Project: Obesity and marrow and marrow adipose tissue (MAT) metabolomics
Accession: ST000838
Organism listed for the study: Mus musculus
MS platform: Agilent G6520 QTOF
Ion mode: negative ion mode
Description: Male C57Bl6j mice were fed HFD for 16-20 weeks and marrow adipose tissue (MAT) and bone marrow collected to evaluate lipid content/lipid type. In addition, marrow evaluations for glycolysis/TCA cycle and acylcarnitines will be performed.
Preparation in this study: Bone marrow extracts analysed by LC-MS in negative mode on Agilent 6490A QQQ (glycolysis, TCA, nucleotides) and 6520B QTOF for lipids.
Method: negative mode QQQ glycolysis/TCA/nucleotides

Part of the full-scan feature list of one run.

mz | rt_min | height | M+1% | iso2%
504.295 | 14.12 | 5.3e2 | - | -
176.046 | 14.13 | 6.2e2 | - | -
462.273 | 14.13 | 5.3e2 | - | -
309.103 | 14.13 | 5.3e2 | - | -
407.280 | 14.13 | 5.3e2 | - | -
248.043 | 14.13 | 5.2e2 | - | -
421.223 | 14.15 | 4.6e2 | - | -
404.994 | 14.15 | 4.5e2 | - | -
637.336 | 14.17 | 4.3e2 | - | -
665.338 | 14.17 | 3.4e2 | - | -
112.050 | 14.18 | 3.6e2 | - | -
198.957 | 14.20 | 6.2e2 | - | -
388.133 | 14.20 | 3.9e2 | - | -
337.903 | 14.20 | 3.6e2 | - | -
272.885 | 14.22 | 8.6e2 | - | -
279.231 | 14.22 | 6.6e2 | - | -
445.236 | 14.22 | 6.1e2 | - | -
294.891 | 14.22 | 6.0e2 | - | -
505.279 | 14.22 | 5.8e2 | - | -
474.241 | 14.22 | 4.1e2 | - | -
288.068 | 14.22 | 4.0e2 | - | -
347.088 | 14.23 | 5.3e2 | - | -
699.352 | 14.23 | 4.0e2 | - | -
270.901 | 14.27 | 7.6e2 | - | -
269.247 | 14.27 | 3.9e2 | - | -
341.033 | 14.28 | 5.0e2 | - | -
637.349 | 14.28 | 3.9e2 | - | -
673.343 | 14.30 | 4.0e2 | - | -
517.277 | 14.32 | 8.5e2 | - | -
290.908 | 14.32 | 7.9e2 | - | -
502.266 | 14.32 | 5.2e2 | - | -
727.364 | 14.32 | 3.7e2 | - | -
513.293 | 14.33 | 7.3e2 | - | -
543.292 | 14.33 | 4.3e2 | - | -
664.336 | 14.35 | 3.5e2 | - | -
209.937 | 14.37 | 6.1e2 | - | -
331.109 | 14.37 | 4.6e2 | - | -
490.280 | 14.42 | 5.4e2 | - | -
471.944 | 14.42 | 5.3e2 | - | -
485.276 | 14.43 | 5.4e2 | - | -
531.301 | 14.43 | 5.3e2 | - | -
294.893 | 14.43 | 5.3e2 | - | -
474.246 | 14.43 | 5.0e2 | - | -
209.934 | 14.45 | 7.2e2 | - | -
257.932 | 14.45 | 5.2e2 | - | -
444.240 | 14.47 | 8.4e2 | - | -
367.884 | 14.47 | 4.9e2 | - | -
637.339 | 14.47 | 4.6e2 | - | -
372.871 | 14.47 | 4.5e2 | - | -
119.033 | 14.47 | 3.6e2 | - | -
276.050 | 14.48 | 4.6e2 | - | -
472.250 | 14.50 | 7.6e2 | - | -
527.278 | 14.50 | 5.3e2 | - | -
505.283 | 14.52 | 5.3e2 | - | -
338.898 | 14.52 | 5.2e2 | - | -
486.254 | 14.53 | 5.9e2 | - | -
505.274 | 14.53 | 5.0e2 | - | -
473.264 | 14.53 | 4.5e2 | - | -
444.246 | 14.55 | 7.0e2 | - | -
337.901 | 14.55 | 5.1e2 | - | -
445.234 | 14.55 | 4.5e2 | - | -
727.359 | 14.55 | 4.1e2 | - | -
471.949 | 14.57 | 6.6e2 | - | -
661.374 | 14.57 | 4.9e2 | - | -
276.052 | 14.57 | 4.6e2 | - | -
248.046 | 14.57 | 4.2e2 | - | -
460.233 | 14.57 | 3.6e2 | - | -
499.276 | 14.57 | 3.6e2 | - | -
365.891 | 14.58 | 7.2e2 | - | -
269.248 | 14.58 | 5.3e2 | - | -
253.019 | 14.58 | 5.1e2 | - | -
227.203 | 14.58 | 4.3e2 | - | -
502.269 | 14.60 | 6.6e2 | - | -
233.061 | 14.60 | 4.0e2 | - | -
671.340 | 14.62 | 5.3e2 | - | -
516.286 | 14.62 | 4.0e2 | - | -
367.887 | 14.63 | 6.1e2 | - | -
257.930 | 14.63 | 4.9e2 | - | -
350.865 | 14.63 | 4.3e2 | - | -
335.909 | 14.63 | 3.8e2 | - | -
155.866 | 14.63 | 3.6e2 | - | -
352.860 | 14.65 | 7.3e2 | - | -
173.957 | 14.65 | 6.2e2 | - | -
172.840 | 14.65 | 3.9e2 | - | -
261.060 | 14.65 | 3.6e2 | - | -
402.999 | 14.66 | 7.3e2 | - | -
235.923 | 14.66 | 6.1e2 | - | -
347.092 | 14.66 | 4.8e2 | - | -
132.867 | 14.66 | 3.4e2 | - | -
473.278 | 14.68 | 5.1e2 | - | -
462.269 | 14.70 | 7.4e2 | - | -
474.252 | 14.70 | 4.2e2 | - | -
198.958 | 14.71 | 6.6e2 | - | -
446.235 | 14.71 | 5.5e2 | - | -
663.346 | 14.73 | 5.7e2 | - | -
347.087 | 14.73 | 4.9e2 | - | -
316.068 | 14.73 | 4.3e2 | - | -
519.281 | 14.73 | 3.8e2 | - | -
532.319 | 14.73 | 3.4e2 | - | -
290.910 | 14.75 | 7.5e2 | - | -
331.101 | 14.76 | 5.9e2 | - | -
338.894 | 14.76 | 3.9e2 | - | -
442.870 | 14.78 | 7.0e2 | - | -
388.133 | 14.78 | 5.4e2 | - | -
421.224 | 14.78 | 5.4e2 | - | -
176.046 | 14.78 | 5.1e2 | - | -
412.823 | 14.78 | 4.6e2 | - | -
288.067 | 14.78 | 4.1e2 | - | -
329.095 | 14.78 | 3.8e2 | - | -
637.344 | 14.80 | 4.6e2 | - | -
517.282 | 14.81 | 7.1e2 | - | -
491.274 | 14.81 | 4.5e2 | - | -
155.947 | 14.81 | 4.1e2 | - | -
440.873 | 14.81 | 3.8e2 | - | -
418.238 | 14.81 | 3.8e2 | - | -
420.224 | 14.83 | 3.9e2 | - | -
401.203 | 14.83 | 3.8e2 | - | -
259.922 | 14.83 | 3.8e2 | - | -
326.023 | 14.85 | 6.8e2 | - | -
335.903 | 14.85 | 4.5e2 | - | -
729.359 | 14.85 | 3.6e2 | - | -
257.931 | 14.86 | 7.6e2 | - | -
250.980 | 14.86 | 5.9e2 | - | -
661.368 | 14.86 | 4.7e2 | - | -
516.282 | 14.86 | 4.4e2 | - | -
212.930 | 14.86 | 3.9e2 | - | -
270.903 | 14.88 | 7.7e2 | - | -
491.268 | 14.88 | 5.6e2 | - | -
253.021 | 14.88 | 4.9e2 | - | -
474.250 | 14.88 | 4.9e2 | - | -
337.900 | 14.88 | 4.6e2 | - | -
499.272 | 14.90 | 5.1e2 | - | -
372.869 | 14.90 | 4.9e2 | - | -
331.105 | 14.90 | 4.4e2 | - | -
389.119 | 14.91 | 3.7e2 | - | -
433.299 | 14.93 | 8.3e2 | - | -
347.092 | 14.93 | 4.8e2 | - | -
316.062 | 14.93 | 3.8e2 | - | -
293.891 | 14.95 | 6.7e2 | - | -
350.870 | 14.95 | 4.1e2 | - | -
282.252 | 14.95 | 4.1e2 | - | -
261.057 | 14.95 | 3.6e2 | - | -
661.376 | 14.95 | 3.4e2 | - | -
530.313 | 14.96 | 6.9e2 | - | -
527.276 | 14.96 | 5.2e2 | - | -
132.868 | 14.96 | 3.9e2 | - | -
504.287 | 14.98 | 5.6e2 | - | -
198.958 | 14.98 | 5.5e2 | - | -
514.286 | 14.98 | 4.1e2 | - | -
673.339 | 15.00 | 4.9e2 | - | -
317.094 | 15.00 | 4.1e2 | - | -
155.866 | 15.00 | 3.5e2 | - | -
397.867 | 15.01 | 5.2e2 | - | -
388.132 | 15.01 | 4.4e2 | - | -
367.066 | 15.01 | 3.9e2 | - | -
486.255 | 15.03 | 6.8e2 | - | -
517.272 | 15.03 | 6.6e2 | - | -
316.068 | 15.03 | 4.1e2 | - | -
505.278 | 15.05 | 8.3e2 | - | -
371.869 | 15.05 | 4.2e2 | - | -
212.929 | 15.06 | 5.2e2 | - | -
665.329 | 15.06 | 4.2e2 | - | -
440.872 | 15.06 | 4.1e2 | - | -
358.157 | 15.08 | 6.0e2 | - | -
499.279 | 15.08 | 4.1e2 | - | -
158.845 | 15.08 | 3.7e2 | - | -
136.891 | 15.10 | 7.4e2 | - | -
532.317 | 15.10 | 4.0e2 | - | -
259.922 | 15.10 | 3.9e2 | - | -
276.049 | 15.10 | 3.7e2 | - | -
372.869 | 15.11 | 4.0e2 | - | -
235.926 | 15.11 | 3.6e2 | - | -
635.358 | 15.13 | 6.6e2 | - | -
365.888 | 15.13 | 6.1e2 | - | -
419.216 | 15.13 | 6.1e2 | - | -
367.884 | 15.13 | 5.0e2 | - | -
543.288 | 15.13 | 4.7e2 | - | -
727.361 | 15.13 | 3.5e2 | - | -
311.906 | 15.15 | 8.5e2 | - | -
460.240 | 15.15 | 4.5e2 | - | -
341.030 | 15.15 | 4.2e2 | - | -
211.930 | 15.15 | 3.9e2 | - | -
661.372 | 15.16 | 4.4e2 | - | -
313.903 | 15.16 | 4.1e2 | - | -
270.899 | 15.18 | 8.3e2 | - | -
529.288 | 15.18 | 6.4e2 | - | -
697.350 | 15.18 | 4.5e2 | - | -
663.343 | 15.20 | 6.3e2 | - | -
257.934 | 15.20 | 6.0e2 | - | -
174.838 | 15.20 | 5.4e2 | - | -
404.994 | 15.20 | 5.2e2 | - | -
579.334 | 15.20 | 4.9e2 | - | -
531.301 | 15.20 | 4.7e2 | - | -
415.178 | 15.20 | 4.3e2 | - | -
119.032 | 15.21 | 5.2e2 | - | -
485.265 | 15.21 | 4.4e2 | - | -
341.037 | 15.21 | 4.0e2 | - | -
132.871 | 15.21 | 3.6e2 | - | -
172.842 | 15.23 | 4.8e2 | - | -
504.295 | 15.25 | 7.4e2 | - | -
